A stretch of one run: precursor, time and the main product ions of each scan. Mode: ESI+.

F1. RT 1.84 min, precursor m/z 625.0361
# +++ (over 50%)
622.0291
# ++ (15 to 50%)
623.0319
# + (up to 15%)
477.9905 540.0062

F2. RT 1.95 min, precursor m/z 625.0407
# +++ (over 50%)
622.0286
# ++ (15 to 50%)
623.0314
# + (up to 15%)
477.9898 540.0059

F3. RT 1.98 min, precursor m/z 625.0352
# +++ (over 50%)
622.0286
# ++ (15 to 50%)
623.0312
# + (up to 15%)
477.9889 540.0057

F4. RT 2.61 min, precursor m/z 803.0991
# +++ (over 50%)
277.0332
# ++ (15 to 50%)
278.0382 303.0124
# + (up to 15%)
185.0709 304.0148 323.1127 622.0240 644.0055 705.9846

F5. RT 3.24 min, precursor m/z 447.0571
# +++ (over 50%)
287.0552
# ++ (15 to 50%)
277.0344
# + (up to 15%)
259.0237 278.0377 288.0584 303.0132

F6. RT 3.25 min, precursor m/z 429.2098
# +++ (over 50%)
429.2092
# ++ (15 to 50%)
271.0604
# + (up to 15%)
131.0486 133.0641 147.0447 148.0480 201.0078 203.0518 249.1461 272.0628 303.0172 371.1690 411.2085

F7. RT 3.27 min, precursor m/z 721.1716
# +++ (over 50%)
271.0613 559.1224
# ++ (15 to 50%)
272.0622 407.0767
# + (up to 15%)
151.0369 273.0743 313.0710 383.0734 399.0866 408.0830 419.0783 433.1117 541.1167 560.1220 561.1284 721.1754

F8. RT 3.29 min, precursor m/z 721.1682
# +++ (over 50%)
271.0607
# ++ (15 to 50%)
272.0631 423.0695 559.1223
# + (up to 15%)
139.0379 283.0668 313.0710 337.0727 371.0776 383.0813 395.1358 399.0914 407.0696 425.0739 426.1411 433.1143 441.1097 541.0952 560.1302

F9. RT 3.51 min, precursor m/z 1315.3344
# +++ (over 50%)
433.1132
# ++ (15 to 50%)
271.0606 434.1162
# + (up to 15%)
272.0639 435.1190

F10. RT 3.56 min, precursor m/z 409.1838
# +++ (over 50%)
203.0543 409.1806
# ++ (15 to 50%)
129.1028 191.1450 327.0731 407.1903

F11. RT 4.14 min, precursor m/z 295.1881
# +++ (over 50%)
295.1894
# ++ (15 to 50%)
131.0499
# + (up to 15%)
103.0551 105.0713 132.0541 140.9859

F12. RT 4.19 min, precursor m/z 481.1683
# +++ (over 50%)
287.0545
# ++ (15 to 50%)
288.0598 303.0484 309.0363 325.0027 343.0135 361.0227 379.0349
# + (up to 15%)
137.0587 199.0192 304.0529 362.0258 481.1635

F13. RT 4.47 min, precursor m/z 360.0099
# +++ (over 50%)
214.0504
# ++ (15 to 50%)
170.0598 198.0546 215.0515 270.0774
# + (up to 15%)
113.0596 151.0417 169.0536 179.0733 196.0386 197.0828 208.0781 215.0814 240.0659 252.0693 271.0762 288.0838

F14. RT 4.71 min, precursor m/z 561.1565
# +++ (over 50%)
257.0814
# ++ (15 to 50%)
153.0186
# + (up to 15%)
258.0855 271.0578 299.0874 317.0844 323.0911 561.1595

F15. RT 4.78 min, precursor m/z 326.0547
# +++ (over 50%)
147.0438
# ++ (15 to 50%)
91.0550 119.0487 148.0456
# + (up to 15%)
120.0506

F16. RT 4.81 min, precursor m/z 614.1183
# +++ (over 50%)
147.0441 331.0790
# ++ (15 to 50%)
287.0560 308.0291 309.0367 361.0244
# + (up to 15%)
119.0499 148.0477 288.0594 310.0399 325.0030 332.0812 343.0118 379.0326 489.0556 507.0577

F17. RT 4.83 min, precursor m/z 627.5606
# +++ (over 50%)
624.0346
# ++ (15 to 50%)
177.0551 287.0556 542.0096 622.0240 625.0322
# + (up to 15%)
145.0298 147.0448 149.0598 178.0591 321.0993 325.0003 326.0669 343.0127 351.9577 361.0262 379.0336 479.9892 487.0490 560.0204 623.0334 624.3950

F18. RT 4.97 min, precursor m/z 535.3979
# +++ (over 50%)
279.1929
# ++ (15 to 50%)
137.0605
# + (up to 15%)
195.1007 265.0900 277.0837 280.1977 287.0563 297.1128

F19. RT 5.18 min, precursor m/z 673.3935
# +++ (over 50%)
673.3919
# + (up to 15%)
185.0410 511.3389 512.3453

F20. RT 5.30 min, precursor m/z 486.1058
# +++ (over 50%)
324.0513 486.1036
# ++ (15 to 50%)
304.0705 325.0590 326.0479
# + (up to 15%)
185.0415 305.0724 306.0657 328.0504 342.0589

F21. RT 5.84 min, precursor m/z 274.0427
# +++ (over 50%)
274.0427
# + (up to 15%)
106.0859 107.0500 151.0163 153.0130 160.0392 163.0188 165.0135 167.0121 169.0105 180.0208 182.0194 195.0099 197.0044 211.0785 226.0414 246.0492 247.0583 248.0450 256.2646

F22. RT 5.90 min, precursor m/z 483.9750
# +++ (over 50%)
283.9226 285.9203 452.9340
# ++ (15 to 50%)
177.0078 193.9996 205.0035 287.9203 450.9385 454.9353
# + (up to 15%)
179.0077 195.9973 284.9234 286.9250 451.9395 453.9398 455.9380 456.9308

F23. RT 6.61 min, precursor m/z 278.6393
# +++ (over 50%)
184.0742
# ++ (15 to 50%)
86.0975 104.1073 112.9910 124.9996 136.9312 162.9473 180.9574
# + (up to 15%)
84.9591 93.0721 118.9204 154.9409 163.0151 166.0629 172.9527 192.9556 198.9658 210.9644 216.9777 228.9823 240.0961 258.0420

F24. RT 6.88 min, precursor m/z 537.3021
# +++ (over 50%)
483.2478
# ++ (15 to 50%)
104.1073 146.9816 337.2738 502.3310
# + (up to 15%)
86.0956 163.0162 184.0718 240.0983 319.1965 337.2065 473.1943 509.7744 537.3038

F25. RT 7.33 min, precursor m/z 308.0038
# +++ (over 50%)
308.0040
# ++ (15 to 50%)
272.0273
# + (up to 15%)
123.0351 150.0097 184.9778 196.9797 197.9799 198.9764 213.9812 214.9849 215.9800 228.9683 230.9653 237.0567 244.0316 245.0415 246.0348 247.0370 273.0330 274.0240 280.0110 282.0067

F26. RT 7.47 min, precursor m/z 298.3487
# +++ (over 50%)
298.3475
# ++ (15 to 50%)
158.1918 186.2207
# + (up to 15%)
156.1751 159.1922

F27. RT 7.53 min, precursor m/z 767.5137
# +++ (over 50%)
767.5149
# + (up to 15%)
195.0046

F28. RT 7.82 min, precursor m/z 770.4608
# +++ (over 50%)
277.1808 611.4297
# ++ (15 to 50%)
249.1840 278.1829 335.2581 612.4332 629.4380
# + (up to 15%)
137.0595 147.1171 184.0751 195.0015 203.1826 231.1735 250.1920 304.2637 336.2618 351.2164 613.4354 630.4398 752.4460 753.4488 770.4579

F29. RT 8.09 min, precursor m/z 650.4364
# +++ (over 50%)
184.0720
# + (up to 15%)
185.0777 650.4387

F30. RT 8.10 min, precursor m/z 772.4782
# +++ (over 50%)
277.1802 613.4432
# ++ (15 to 50%)
137.0591 278.1843 337.2735 351.2180 614.4497 631.4556
# + (up to 15%)
95.0858 184.0736 195.0040 231.1732 249.1835 306.2785 320.2166 338.2770 352.2211 615.4556 632.4534 633.4583 754.4612 772.4741

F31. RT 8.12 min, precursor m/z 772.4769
# +++ (over 50%)
277.1802 613.4468
# ++ (15 to 50%)
137.0598 249.1866 278.1826 337.2733 614.4474 631.4541
# + (up to 15%)
111.0445 184.0722 195.0016 203.1802 231.1741 250.1892 295.1905 320.2205 351.2159 352.2208 615.4528 632.4578 754.4631 772.4771

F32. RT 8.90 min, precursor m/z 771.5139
# +++ (over 50%)
184.0725 195.0028
# ++ (15 to 50%)
577.5206 771.5178
# + (up to 15%)
86.0952 176.9927 196.0069 578.5192 599.5082 603.5328

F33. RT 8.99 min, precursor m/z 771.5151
# +++ (over 50%)
195.0028
# ++ (15 to 50%)
184.0734
# + (up to 15%)
577.5192 578.5251 599.5041 603.5441

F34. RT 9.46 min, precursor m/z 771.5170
# +++ (over 50%)
195.0031
# ++ (15 to 50%)
184.0729 771.5142
# + (up to 15%)
239.2365 577.5201 578.5226 599.4915 603.5402

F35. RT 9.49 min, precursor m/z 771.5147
# +++ (over 50%)
195.0033
# ++ (15 to 50%)
184.0731
# + (up to 15%)
196.0087 577.5173 599.5022 603.5436 771.5129

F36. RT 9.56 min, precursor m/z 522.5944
# +++ (over 50%)
522.5977
# + (up to 15%)
184.8911

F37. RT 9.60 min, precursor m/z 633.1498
# +++ (over 50%)
633.1497
# + (up to 15%)
223.0643 224.0649 225.0623 266.9991 268.9986 281.0505 283.0480 285.0079 286.0081 287.0085 299.0637 300.0662 301.0619 343.0164 355.0692 356.0735 357.0684 358.0732 361.0260 373.1024 631.4548

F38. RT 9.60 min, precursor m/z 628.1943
# +++ (over 50%)
355.0708
# ++ (15 to 50%)
223.0637 225.0458 266.9996 285.0096 299.0641 356.0705 357.0692 359.0280 371.1021
# + (up to 15%)
149.0441 207.0301 224.0629 269.0012 281.0512 286.0168 300.0619 341.0187 360.0290 361.0284 429.0886 625.0299

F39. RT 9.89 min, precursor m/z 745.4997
# +++ (over 50%)
577.5208
# ++ (15 to 50%)
184.0744 195.0021 306.2780 308.2963 601.5169 745.4988
# + (up to 15%)
95.0856 111.1180 184.8900 265.2492 284.8157 307.2809 309.2998 339.2893 551.5003 573.4802 578.5204 602.5177 603.5372 709.3793

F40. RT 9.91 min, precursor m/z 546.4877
# +++ (over 50%)
546.4872
# + (up to 15%)
284.8168 528.4721 543.3812

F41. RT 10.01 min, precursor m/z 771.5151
# +++ (over 50%)
195.0030
# ++ (15 to 50%)
184.0734 771.5126
# + (up to 15%)
577.5250 578.5255 599.4973 600.4980 603.5417

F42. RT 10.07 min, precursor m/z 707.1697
# +++ (over 50%)
707.1691
# + (up to 15%)
140.0712 184.8921 223.0620 285.0097 297.0820 299.0563 301.0559 341.0152 355.0692 356.0715 357.0689 359.0354 360.0302 361.0237 362.0311 372.1036 373.1013 374.0941 431.1017 432.0893

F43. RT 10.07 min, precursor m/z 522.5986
# +++ (over 50%)
522.5990
# + (up to 15%)
184.0761 190.9044

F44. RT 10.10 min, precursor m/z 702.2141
# +++ (over 50%)
355.0706
# ++ (15 to 50%)
223.0635 225.0496 281.0506 285.0107 299.0600 341.0166 356.0678 359.0287 429.0885
# + (up to 15%)
149.0450 267.0002 297.0856 300.0616 357.0659 360.0233 361.0256 371.1028 372.1063 431.0876 601.5182 603.5375

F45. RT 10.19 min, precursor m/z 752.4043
# +++ (over 50%)
709.3787 711.3781
# ++ (15 to 50%)
577.5157 578.5250 710.3856 712.3802
# + (up to 15%)
184.0720 713.3888

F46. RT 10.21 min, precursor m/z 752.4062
# +++ (over 50%)
709.3803 710.3864 711.3798
# ++ (15 to 50%)
577.5191 712.3805
# + (up to 15%)
184.0737 578.5208 579.5248 693.3520 713.3868

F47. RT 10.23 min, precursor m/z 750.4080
# +++ (over 50%)
709.3806 711.3796
# ++ (15 to 50%)
577.5195 710.3840 712.3831
# + (up to 15%)
578.5236

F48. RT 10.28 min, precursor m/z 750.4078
# +++ (over 50%)
709.3812 710.3844 711.3788
# ++ (15 to 50%)
577.5198 712.3854
# + (up to 15%)
578.5206 693.3499 713.3865

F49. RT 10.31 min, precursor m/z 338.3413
# +++ (over 50%)
69.0707 93.0702 95.0855 97.0646 114.0910 128.1069 135.1155 139.1118 338.3398
# ++ (15 to 50%)
81.0705 97.1025 109.1010 111.0772 111.1158 121.1016 123.1154 125.1011 142.1270 149.1296 167.1427 296.3285 303.3071

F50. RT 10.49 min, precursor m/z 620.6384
# +++ (over 50%)
540.0064
# ++ (15 to 50%)
393.9707 455.9880 475.9944 477.9901 558.0168
# + (up to 15%)
269.9363 289.9448 329.9568 331.9543 351.9616 353.9560 413.9787 415.9724 457.9831 541.0078 559.0224

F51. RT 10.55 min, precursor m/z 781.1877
# +++ (over 50%)
781.1865
# + (up to 15%)
184.0730 223.0632 225.0489 281.0533 285.0088 299.0622 300.0620 301.0598 341.0161 343.0139 355.0718 356.0702 357.0673 358.0705 359.0254 360.0309 361.0291 371.1008 372.1031 373.0971 431.0854

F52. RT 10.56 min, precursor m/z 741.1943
# +++ (over 50%)
281.0515 299.0617 359.0272
# ++ (15 to 50%)
147.0648 149.0444 167.0557 221.0845 225.0432 239.0956 282.0522 300.0627 301.0581 326.9667 341.0176 344.9750 355.0704 360.0294 361.0274 415.0358 416.0384 429.0892
# + (up to 15%)
73.0476

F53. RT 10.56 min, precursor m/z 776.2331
# +++ (over 50%)
355.0701
# ++ (15 to 50%)
223.0632 281.0511 285.0085 299.0630 341.0186 356.0715 357.0671 359.0282 371.1009 429.0884
# + (up to 15%)
225.0418 266.9985 282.0516 297.0815 300.0616 342.0168 360.0300 372.0999 373.1002 430.0904 445.1218

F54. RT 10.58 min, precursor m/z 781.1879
# +++ (over 50%)
781.1876
# ++ (15 to 50%)
184.0738
# + (up to 15%)
223.0638 225.0592 267.0059 268.9970 281.0479 282.0552 285.0094 286.0018 299.0656 355.0695 356.0724 357.0692 358.0716 359.0314 360.0257 361.0279 371.1102 373.1003 429.0872 431.0789

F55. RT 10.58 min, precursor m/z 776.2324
# +++ (over 50%)
299.0611 355.0704
# ++ (15 to 50%)
184.0735 223.0626 281.0520 341.0182 356.0737 357.0670 359.0289 371.0999 372.1011 429.0887
# + (up to 15%)
73.0480 149.0454 167.0546 195.0034 224.0618 267.0016 285.0137 373.0981 430.0862 445.1205

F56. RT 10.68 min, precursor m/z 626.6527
# +++ (over 50%)
623.0316 624.0320
# + (up to 15%)
476.9966 478.0004 478.9879 540.0059 541.0099 542.0083 559.0182 625.0355

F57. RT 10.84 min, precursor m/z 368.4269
# +++ (over 50%)
368.4242
# + (up to 15%)
285.0096

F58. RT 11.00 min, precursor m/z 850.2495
# +++ (over 50%)
355.0705
# ++ (15 to 50%)
223.0635 281.0514 299.0626 341.0174 356.0711 357.0717 359.0279 371.1006 429.0888
# + (up to 15%)
149.0449 266.9974 285.0110 297.0834 300.0602 360.0291 372.1026 373.0993 430.0897 431.0858 445.1212 446.1216

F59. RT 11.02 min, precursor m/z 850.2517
# +++ (over 50%)
355.0700
# ++ (15 to 50%)
223.0632 281.0518 299.0618 356.0698 357.0673 359.0292 371.1012 429.0883
# + (up to 15%)
221.0862 225.0437 266.9992 285.0090 297.0842 300.0634 341.0168 360.0312 361.0270 372.1020 373.0958 430.0885 445.1200

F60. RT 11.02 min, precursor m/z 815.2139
# +++ (over 50%)
355.0690
# ++ (15 to 50%)
149.0441 221.0853 239.0959 281.0515 285.0082 299.0611 356.0688 357.0670 359.0285 415.0369
# + (up to 15%)
73.0474 147.0658 167.0545 225.0430 240.0953 267.0011 300.0639 301.0592 341.0158 360.0307 400.9846

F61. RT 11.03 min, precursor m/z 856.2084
# +++ (over 50%)
355.0714 357.0662 856.2060
# ++ (15 to 50%)
299.0630 356.0699 358.0686 361.0303 372.1023 431.0900
# + (up to 15%)
223.0623 224.0621 281.0511 282.0479 285.0090 301.0571 341.0209 359.0646 371.1005 373.1022 374.0969 429.0926 430.0883

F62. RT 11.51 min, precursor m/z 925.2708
# +++ (over 50%)
355.0699
# ++ (15 to 50%)
223.0633 281.0506 285.0100 299.0627 341.0173 356.0718 357.0675 359.0280 371.1015 429.0891
# + (up to 15%)
267.0004 297.0840 300.0616 342.0189 360.0293 372.1019 373.0961 430.0911 431.0860 445.1205 446.1204

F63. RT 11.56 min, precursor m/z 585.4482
# +++ (over 50%)
585.4506
# + (up to 15%)
117.9597 123.0420 529.3910 530.3885 558.0152 582.3835 583.2703

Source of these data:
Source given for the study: food metagenome
Mass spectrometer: maXis
Preparation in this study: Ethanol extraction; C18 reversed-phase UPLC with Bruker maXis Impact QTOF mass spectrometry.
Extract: ethanol
Method: C18 RP-UPLC, Bruker maXis Impact QTOF
Material: food
Data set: ONR - Human Diet - QTOF
